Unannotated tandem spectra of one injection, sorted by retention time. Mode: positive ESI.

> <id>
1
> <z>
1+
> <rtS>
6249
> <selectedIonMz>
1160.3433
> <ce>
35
Ion m/z	I
325.820	18
413.294	39
429.463	31
446.225	100
503.068	16
524.118	10
854.009	22
929.741	8
954.739	51
971.501	31
975.699	12
997.748	37
1007.508	19
1009.961	24
1033.667	22
1057.164	21
1073.917	59
1101.124	18
1103.811	13
1112.002	8
1114.571	12
1141.610	67

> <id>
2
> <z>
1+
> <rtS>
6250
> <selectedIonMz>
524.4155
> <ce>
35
Ion m/z	I
163.204	7
211.233	4
259.055	7
301.196	6
358.850	5
380.012	13
398.113	6
408.144	5
425.973	3
431.923	4
440.970	4
452.145	8
465.410	9
470.305	12
472.373	3
474.990	10
479.174	19
488.523	6
491.949	7
493.309	100
506.008	28
507.198	95

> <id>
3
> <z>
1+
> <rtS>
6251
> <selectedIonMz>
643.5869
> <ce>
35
Ion m/z	I
253.080	10
281.259	12
288.103	11
355.147	9
356.191	10
433.220	10
434.088	14
435.714	9
446.257	10
470.434	10
504.877	10
508.316	39
527.331	13
534.177	7
562.372	15
576.621	11
594.043	35
594.875	16
611.456	14
612.176	100
625.735	30
626.512	30

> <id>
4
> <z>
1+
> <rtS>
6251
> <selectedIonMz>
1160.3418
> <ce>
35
Ion m/z	I
325.141	21
429.138	44
435.240	12
732.610	23
825.961	67
838.074	32
911.481	48
954.716	70
979.680	86
1012.720	62
1069.717	34
1093.839	51
1127.789	18
1131.046	100

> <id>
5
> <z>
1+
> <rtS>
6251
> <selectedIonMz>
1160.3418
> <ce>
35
Ion m/z	I
341.090	35
370.984	39
372.137	68
387.229	34
403.000	59
429.273	33
517.380	18
765.451	23
879.903	22
966.959	39
1053.135	35
1066.965	55
1112.764	100
1116.247	20
1129.255	20

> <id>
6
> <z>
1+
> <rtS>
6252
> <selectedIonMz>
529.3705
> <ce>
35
Ion m/z	I
164.970	45
230.808	49
277.174	20
295.110	16
313.380	12
318.068	11
384.724	15
389.305	26
393.087	19
397.389	29
417.085	35
482.516	20
496.190	16
501.105	15
504.026	26
511.344	100

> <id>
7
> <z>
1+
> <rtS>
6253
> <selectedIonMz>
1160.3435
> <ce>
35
Ion m/z	I
325.051	9
373.077	48
431.195	100
431.978	15
445.220	19
647.314	16
660.228	17
698.496	8
897.747	18
908.404	10
909.776	38
955.793	19
976.832	18
998.336	74
1077.493	15
1093.119	6
1102.973	21
1104.627	21
1143.860	59

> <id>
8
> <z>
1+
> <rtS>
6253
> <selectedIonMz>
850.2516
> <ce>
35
Ion m/z	I
312.076	34
394.258	23
429.305	100
684.159	46
715.010	27
728.144	68
804.392	25
814.471	76

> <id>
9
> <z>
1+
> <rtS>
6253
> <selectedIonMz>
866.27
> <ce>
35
Ion m/z	I
267.172	14
283.138	22
334.280	12
341.175	35
354.266	16
370.973	23
429.930	15
431.488	16
444.924	41
505.155	19
536.431	12
640.753	16
726.210	12
744.189	93
745.293	29
761.369	22
791.301	17
798.575	43
812.148	37
816.482	38
848.201	100
849.498	32

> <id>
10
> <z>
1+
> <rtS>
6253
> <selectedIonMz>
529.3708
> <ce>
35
Ion m/z	I
221.125	24
225.266	23
341.225	63
345.170	38
367.396	100
372.305	17
397.007	100
409.463	34
434.696	52
440.988	51
473.323	26
480.180	20
485.297	31
493.158	39
495.432	40
497.801	21
510.753	96

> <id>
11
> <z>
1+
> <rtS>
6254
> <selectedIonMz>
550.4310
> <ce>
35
Ion m/z	I
171.028	15
187.045	13
225.078	15
261.069	26
276.094	34
278.768	21
324.684	8
328.315	14
337.326	21
361.149	19
371.219	100
395.119	20
396.850	13
425.353	67
427.311	15
465.508	45
490.725	31
501.476	10
531.461	19
532.283	73
533.422	9

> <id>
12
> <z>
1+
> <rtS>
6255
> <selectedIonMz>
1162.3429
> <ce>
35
Ion m/z	I
325.202	36
341.233	22
354.792	83
445.330	24
447.128	29
472.423	18
743.544	38
812.707	19
863.681	100
879.748	19
957.256	52
997.192	38
1008.501	17
1044.809	11
1112.625	61

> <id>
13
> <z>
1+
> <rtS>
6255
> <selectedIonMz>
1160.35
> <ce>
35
Ion m/z	I
325.299	11
429.223	12
493.128	30
693.811	38
756.091	17
789.812	18
911.758	29
915.936	19
974.066	17
1046.382	23
1084.528	24
1111.009	100
1113.863	6
1141.728	53

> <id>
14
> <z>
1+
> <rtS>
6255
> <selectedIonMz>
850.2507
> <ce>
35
Ion m/z	I
266.945	22
280.865	27
282.305	8
401.242	26
424.262	17
442.244	6
541.165	10
559.324	21
611.010	8
649.231	14
655.278	7
682.703	18
690.643	14
782.659	39
814.220	51
831.382	38
832.182	100

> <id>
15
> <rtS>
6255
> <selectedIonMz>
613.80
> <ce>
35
Ion m/z	I
208.199	11
221.246	17
242.735	11
281.965	9
286.686	11
288.072	8
342.930	11
347.369	8
358.151	14
390.173	18
448.016	11
455.263	15
455.864	9
459.455	13
479.126	50
490.210	12
531.804	8
539.520	8
555.593	17
564.240	54
595.601	22
596.358	100

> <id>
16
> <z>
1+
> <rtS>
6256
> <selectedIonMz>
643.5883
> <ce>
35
Ion m/z	I
205.108	9
223.158	8
288.997	11
339.322	6
372.864	10
397.437	9
400.444	8
459.226	8
508.359	8
521.216	18
523.291	42
555.447	13
567.349	6
577.589	21
581.648	7
595.246	34
606.346	9
609.230	34
613.047	26
616.809	6
626.251	22
627.215	100

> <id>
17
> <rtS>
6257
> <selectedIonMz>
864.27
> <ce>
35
Ion m/z	I
281.147	23
341.011	15
355.210	82
371.151	35
428.880	46
444.829	27
493.545	25
523.157	31
549.180	14
595.272	43
618.976	40
639.557	31
649.519	35
758.867	9
767.644	36
806.803	53
814.971	62
817.979	13
818.718	37
820.324	81
845.818	55
847.221	100

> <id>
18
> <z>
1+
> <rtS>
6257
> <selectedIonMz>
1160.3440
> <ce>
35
Ion m/z	I
515.625	100
687.848	19
793.938	71
910.483	40
972.121	46
1032.671	37
1055.813	47
1124.158	19

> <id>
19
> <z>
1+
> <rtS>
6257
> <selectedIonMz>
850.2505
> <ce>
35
Ion m/z	I
355.198	26
356.226	8
372.179	19
397.151	20
416.898	18
488.670	18
560.420	20
565.644	15
628.964	15
651.297	14
669.554	11
684.394	16
728.344	8
744.153	8
765.478	18
768.902	7
788.181	16
800.842	8
802.581	21
815.044	17
832.356	100
833.385	15

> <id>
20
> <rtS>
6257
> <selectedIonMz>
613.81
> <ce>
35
Ion m/z	I
257.214	9
287.183	13
331.370	12
355.666	18
356.981	9
373.161	13
400.494	8
403.094	9
422.664	8
478.966	26
489.468	9
531.103	10
535.488	21
537.594	8
543.322	18
546.679	8
555.576	27
569.400	16
580.306	14
583.466	10
595.524	65
596.242	100

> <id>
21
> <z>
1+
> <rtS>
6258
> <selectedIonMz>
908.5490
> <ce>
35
Ion m/z	I
329.294	29
397.419	11
419.197	18
445.307	6
477.080	24
495.751	10
504.603	12
523.683	8
544.687	5
559.441	10
657.959	22
682.786	7
683.608	20
726.711	9
787.450	93
823.134	15
844.906	15
890.685	16
891.363	100

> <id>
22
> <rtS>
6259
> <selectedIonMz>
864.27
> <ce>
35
Ion m/z	I
249.021	6
281.246	6
297.141	8
324.988	9
329.140	13
355.112	18
371.007	12
429.135	13
445.096	11
477.211	12
502.932	9
576.580	8
639.326	10
676.354	8
743.119	25
743.739	8
744.553	7
800.443	9
805.767	7
814.663	15
821.593	6
847.237	100

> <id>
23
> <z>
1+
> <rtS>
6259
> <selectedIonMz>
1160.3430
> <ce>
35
Ion m/z	I
503.160	21
524.491	51
606.242	44
942.995	73
960.745	64
1021.576	88
1027.366	100
1116.203	50
1121.631	21

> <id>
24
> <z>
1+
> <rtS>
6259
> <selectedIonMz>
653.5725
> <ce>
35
Ion m/z	I
188.982	14
201.017	15
215.146	19
306.669	21
331.061	25
341.731	17
364.929	14
368.302	26
383.283	100
388.929	30
401.266	70
463.903	14
465.373	20
471.470	16
507.601	14
562.523	14
583.231	14
595.001	17
608.041	36
622.605	25
626.976	21
635.506	94

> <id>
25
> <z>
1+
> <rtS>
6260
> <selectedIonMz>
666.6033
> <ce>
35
Ion m/z	I
303.257	68
308.361	23
351.418	33
367.404	35
447.299	42
478.571	31
497.245	14
547.200	100
568.384	28
576.533	11
582.653	54
596.488	26
604.629	20
609.452	26
625.129	20
649.447	73
650.108	7

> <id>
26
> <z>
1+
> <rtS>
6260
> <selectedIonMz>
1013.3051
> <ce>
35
Ion m/z	I
334.249	22
433.683	40
445.075	38
445.901	44
696.705	13
707.553	29
755.270	26
762.603	64
791.221	33
822.446	26
828.688	40
861.859	9
896.804	10
938.529	28
950.528	57
956.149	100
963.929	19
967.104	91

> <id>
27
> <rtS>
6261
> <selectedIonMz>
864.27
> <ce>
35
Ion m/z	I
281.227	56
298.750	30
341.016	32
351.327	19
355.247	76
357.104	16
370.972	40
428.871	18
445.210	37
529.589	16
548.701	29
592.279	27
639.294	48
699.639	22
735.352	22
743.017	31
755.501	22
808.131	20
815.033	23
832.562	17
846.471	30
847.441	100

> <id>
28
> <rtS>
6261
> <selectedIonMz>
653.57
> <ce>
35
Ion m/z	I
228.094	5
243.224	6
257.268	7
313.357	10
319.222	20
369.341	17
377.325	26
383.449	51
401.436	30
427.980	9
439.047	6
504.417	7
542.201	8
579.371	26
593.533	9
599.488	23
616.620	9
618.301	12
622.222	9
634.878	17
635.523	100
637.201	10

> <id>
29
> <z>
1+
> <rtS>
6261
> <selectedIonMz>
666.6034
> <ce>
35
Ion m/z	I
189.995	25
253.878	50
310.352	13
351.200	17
351.835	17
373.440	29
389.023	12
424.419	19
439.195	11
461.215	21
473.335	15
529.138	24
537.406	22
565.585	16
600.315	19
606.813	17
618.521	31
624.598	14
631.560	65
636.287	24
649.414	100
650.217	23

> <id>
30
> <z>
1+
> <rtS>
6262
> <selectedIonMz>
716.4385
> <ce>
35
Ion m/z	I
287.032	2
295.140	2
327.345	3
330.185	2
341.079	4
372.040	4
389.059	2
417.379	2
418.785	2
429.202	2
445.229	3
489.397	4
567.352	7
586.574	3
595.233	6
618.552	4
637.165	6
666.121	3
681.283	4
684.676	5
698.171	20
699.284	100

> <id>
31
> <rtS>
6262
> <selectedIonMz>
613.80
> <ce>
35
Ion m/z	I
175.198	7
177.076	6
212.801	9
339.818	7
346.068	21
355.203	8
359.064	7
361.347	6
375.269	19
451.485	30
479.143	35
486.379	7
519.403	11
527.579	8
538.321	11
546.358	8
552.685	7
568.423	17
578.679	7
582.420	19
595.457	34
596.423	100

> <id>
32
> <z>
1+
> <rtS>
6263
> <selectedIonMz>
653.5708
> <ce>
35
Ion m/z	I
233.000	14
257.073	13
360.226	16
391.118	15
401.179	10
402.695	20
413.656	15
431.149	16
445.485	11
492.556	16
496.449	27
524.404	13
538.385	13
555.886	15
557.871	15
583.480	38
585.491	12
604.583	42
617.563	11
622.450	15
635.246	100
635.860	50

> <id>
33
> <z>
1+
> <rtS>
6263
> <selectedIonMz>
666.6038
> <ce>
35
Ion m/z	I
267.143	38
329.177	30
356.743	33
401.226	52
419.112	50
522.117	34
543.145	73
558.819	37
563.437	100
579.478	35
589.920	28
600.297	37
603.546	36
607.747	30
611.389	70
622.623	50
623.533	32
629.789	26
631.783	32
636.348	36
641.797	41
649.488	99

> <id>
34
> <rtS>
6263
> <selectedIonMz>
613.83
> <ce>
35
Ion m/z	I
210.918	7
212.190	9
323.231	10
343.219	14
356.143	32
357.296	7
358.012	17
364.073	20
374.997	21
378.423	11
479.332	35
491.428	10
497.384	16
504.939	13
506.517	7
517.742	11
526.235	7
559.958	8
568.468	12
582.627	43
595.735	100
596.458	82

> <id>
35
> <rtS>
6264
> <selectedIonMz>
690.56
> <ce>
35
Ion m/z	I
311.196	28
343.311	15
353.910	27
394.110	22
401.261	17
448.518	83
504.494	17
520.665	32
528.653	24
529.522	29
560.184	22
571.285	64
591.083	99
600.410	19
605.504	18
610.433	24
611.479	14
623.418	35
640.436	23
641.719	21
659.261	25
673.296	100

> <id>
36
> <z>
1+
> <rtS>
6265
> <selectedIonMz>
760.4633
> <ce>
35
Ion m/z	I
225.133	6
353.121	19
373.310	18
397.429	14
416.722	19
444.971	5
448.828	10
459.188	5
531.245	7
556.563	6
562.398	11
595.483	4
611.066	16
626.351	5
638.815	11
655.824	11
673.934	4
719.834	19
729.316	21
742.938	91
743.539	100

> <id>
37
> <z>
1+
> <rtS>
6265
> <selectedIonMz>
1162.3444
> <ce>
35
Ion m/z	I
463.820	46
661.834	61
1008.365	100
1129.687	35

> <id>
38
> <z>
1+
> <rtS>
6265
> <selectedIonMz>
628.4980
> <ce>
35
Ion m/z	I
284.981	4
328.995	2
415.239	5
477.128	3
479.366	3
507.289	5
516.286	8
517.357	4
567.353	3
578.551	5
592.772	2
597.308	2
611.199	100

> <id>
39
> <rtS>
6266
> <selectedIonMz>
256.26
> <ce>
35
Ion m/z	I
79.007	5
80.908	5
84.993	6
87.907	40
93.077	8
95.035	4
102.054	100
116.018	31
125.084	6
130.071	9
136.853	6
144.124	8
158.062	17
171.962	29
186.196	6
195.142	5
200.204	30
225.062	8
228.102	6
237.223	7
239.191	9
241.152	4

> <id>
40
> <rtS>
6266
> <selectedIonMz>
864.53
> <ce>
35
Ion m/z	I
281.016	7
298.753	7
341.314	15
355.136	33
403.257	9
459.509	17
477.512	24
503.399	32
519.110	11
566.646	23
656.493	11
697.497	5
699.360	25
700.545	10
732.292	16
737.898	18
743.401	35
755.995	5
757.547	27
796.629	7
803.547	6
847.078	100

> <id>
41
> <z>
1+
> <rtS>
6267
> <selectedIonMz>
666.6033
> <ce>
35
Ion m/z	I
272.829	12
309.044	12
311.326	16
391.251	11
407.412	24
445.760	21
511.473	28
571.516	22
572.349	39
576.285	26
582.193	18
589.215	19
591.624	22
596.208	12
606.430	21
608.241	19
612.488	20
617.493	29
621.682	12
635.580	67
636.425	12
649.469	100

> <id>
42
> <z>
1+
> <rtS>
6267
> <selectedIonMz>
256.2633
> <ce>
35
Ion m/z	I
82.986	24
87.946	29
97.093	7
101.864	100
106.932	8
115.898	31
127.102	6
129.901	24
140.896	16
152.889	7
172.210	9
186.182	4
197.168	12
212.214	10

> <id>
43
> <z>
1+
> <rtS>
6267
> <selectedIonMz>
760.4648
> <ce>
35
Ion m/z	I
252.892	6
266.138	3
313.316	4
325.358	2
373.227	6
378.938	3
383.233	3
415.378	2
418.939	6
529.407	3
611.421	5
639.340	10
693.729	4
698.992	6
711.414	4
718.714	2
724.281	3
725.479	2
729.022	3
741.874	8
743.342	100

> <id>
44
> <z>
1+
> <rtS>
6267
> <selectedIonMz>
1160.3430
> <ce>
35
Ion m/z	I
428.972	15
868.569	62
910.567	30
1032.918	52
1102.437	100

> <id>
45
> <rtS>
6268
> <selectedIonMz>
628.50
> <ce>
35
Ion m/z	I
225.198	2
309.069	3
328.721	5
375.167	5
402.966	2
416.998	2
419.226	3
477.248	3
505.207	2
507.398	9
523.124	3
527.272	2
561.288	3
567.171	4
579.313	4
593.548	3
596.091	5
597.412	4
601.366	3
609.638	4
611.236	100
611.855	3

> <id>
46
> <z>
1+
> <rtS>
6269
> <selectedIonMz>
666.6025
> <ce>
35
Ion m/z	I
396.909	42
473.549	79
617.708	100

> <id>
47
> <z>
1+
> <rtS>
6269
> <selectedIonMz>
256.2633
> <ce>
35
Ion m/z	I
87.954	100
94.940	6
99.880	4
102.048	90
106.960	5
109.149	5
111.081	4
113.888	6
116.037	33
121.032	11
122.906	5
130.139	32
135.076	9
144.126	28
149.062	6
158.200	20
166.991	4
186.237	33
200.203	24
228.261	11
238.255	7
239.261	7

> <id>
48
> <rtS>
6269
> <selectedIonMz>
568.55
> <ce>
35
Ion m/z	I
221.035	2
295.125	2
301.009	3
330.374	11
357.246	2
358.316	4
398.142	2
501.379	2
519.503	5
523.433	3
537.200	10
550.654	100
551.529	44
552.752	5

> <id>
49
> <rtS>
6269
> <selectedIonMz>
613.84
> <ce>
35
Ion m/z	I
255.116	10
270.271	12
287.168	7
330.033	8
356.031	13
357.231	37
361.362	11
375.053	16
415.740	9
457.451	7
475.104	9
479.271	9
506.743	9
554.294	7
558.149	8
564.338	20
576.928	11
577.881	19
578.896	20
582.399	11
595.711	100
596.387	92

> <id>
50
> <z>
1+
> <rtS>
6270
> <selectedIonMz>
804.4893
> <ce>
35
Ion m/z	I
267.312	8
308.225	5
331.804	5
353.191	6
373.105	5
397.080	7
460.288	10
501.281	7
507.546	5
521.231	6
532.172	10
551.258	15
552.239	10
618.565	5
639.295	7
661.513	7
683.331	26
725.592	10
754.458	8
755.462	7
786.795	70
787.493	100

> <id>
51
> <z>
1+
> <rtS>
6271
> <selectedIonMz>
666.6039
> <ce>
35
Ion m/z	I
251.247	22
283.133	32
381.197	34
434.179	30
473.248	24
492.751	27
522.231	56
536.585	46
546.895	82
562.773	45
563.381	28
581.395	26
599.550	70
606.894	36
607.514	26
609.809	34
617.374	90
621.773	28
630.631	50
635.833	39
648.502	100
649.701	74

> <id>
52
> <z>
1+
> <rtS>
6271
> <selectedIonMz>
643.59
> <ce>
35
Ion m/z	I
223.243	13
337.279	16
345.269	10
375.302	8
389.172	22
394.145	12
397.356	10
398.152	20
420.470	8
485.275	8
494.265	10
507.353	24
508.113	21
539.251	12
548.076	34
580.720	11
594.271	25
608.124	8
609.263	8
612.145	100
612.851	17
625.929	61

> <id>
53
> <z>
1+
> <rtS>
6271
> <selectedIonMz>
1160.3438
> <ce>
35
Ion m/z	I
325.165	24
355.241	100
369.750	59
429.945	41
504.195	42
525.544	45
577.381	63
755.383	44
831.414	39
917.557	59
976.016	23
1012.253	29
1047.694	65
1051.823	13
1087.242	57
1111.916	38
1142.771	28
1143.632	50

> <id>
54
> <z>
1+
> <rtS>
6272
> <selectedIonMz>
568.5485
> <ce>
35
Ion m/z	I
501.484	3
537.190	5
550.735	100
551.763	14

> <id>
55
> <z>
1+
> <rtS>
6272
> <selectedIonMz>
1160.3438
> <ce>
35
Ion m/z	I
429.164	100
1005.871	43

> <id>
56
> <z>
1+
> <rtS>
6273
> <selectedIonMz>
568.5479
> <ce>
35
Ion m/z	I
518.883	3
550.795	100
551.852	9

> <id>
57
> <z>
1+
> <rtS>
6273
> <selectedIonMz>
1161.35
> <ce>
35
Ion m/z	I
358.752	13
489.405	11
816.283	100
841.914	40
926.562	39
991.394	44
1007.630	16
1102.939	31
1111.707	17
1124.978	45
1143.157	34
1146.420	12

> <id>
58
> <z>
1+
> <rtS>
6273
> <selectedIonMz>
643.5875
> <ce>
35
Ion m/z	I
339.352	18
343.203	13
355.995	4
370.969	10
399.937	35
434.183	36
455.764	71
469.742	21
492.113	17
508.372	14
513.019	24
521.913	10
555.344	21
572.895	10
576.323	9
579.728	9
580.612	51
593.879	7
606.598	12
608.051	9
612.201	56
625.606	100

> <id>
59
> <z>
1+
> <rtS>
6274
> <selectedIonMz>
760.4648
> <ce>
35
Ion m/z	I
225.114	6
265.068	4
287.134	3
329.684	4
353.028	14
391.455	17
486.555	12
489.254	9
504.834	9
505.498	6
507.436	4
567.127	3
639.224	28
655.711	4
656.345	11
693.162	2
699.521	6
700.576	9
729.401	7
741.866	6
743.350	100

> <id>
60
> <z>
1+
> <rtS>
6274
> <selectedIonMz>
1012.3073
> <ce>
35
Ion m/z	I
280.962	15
326.879	10
392.146	13
413.285	56
446.233	17
447.054	12
503.524	30
560.166	40
629.543	24
717.544	9
760.533	14
839.562	10
871.622	14
897.752	22
923.068	10
940.512	9
946.542	31
955.733	14
964.310	37
977.675	100
978.975	12
996.435	15

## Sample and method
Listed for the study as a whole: food metagenome, blank sample
MS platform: LTQ-FT (Thermo Fisher Scientific)
Run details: organism: food metagenome; food: Honey
Dataset: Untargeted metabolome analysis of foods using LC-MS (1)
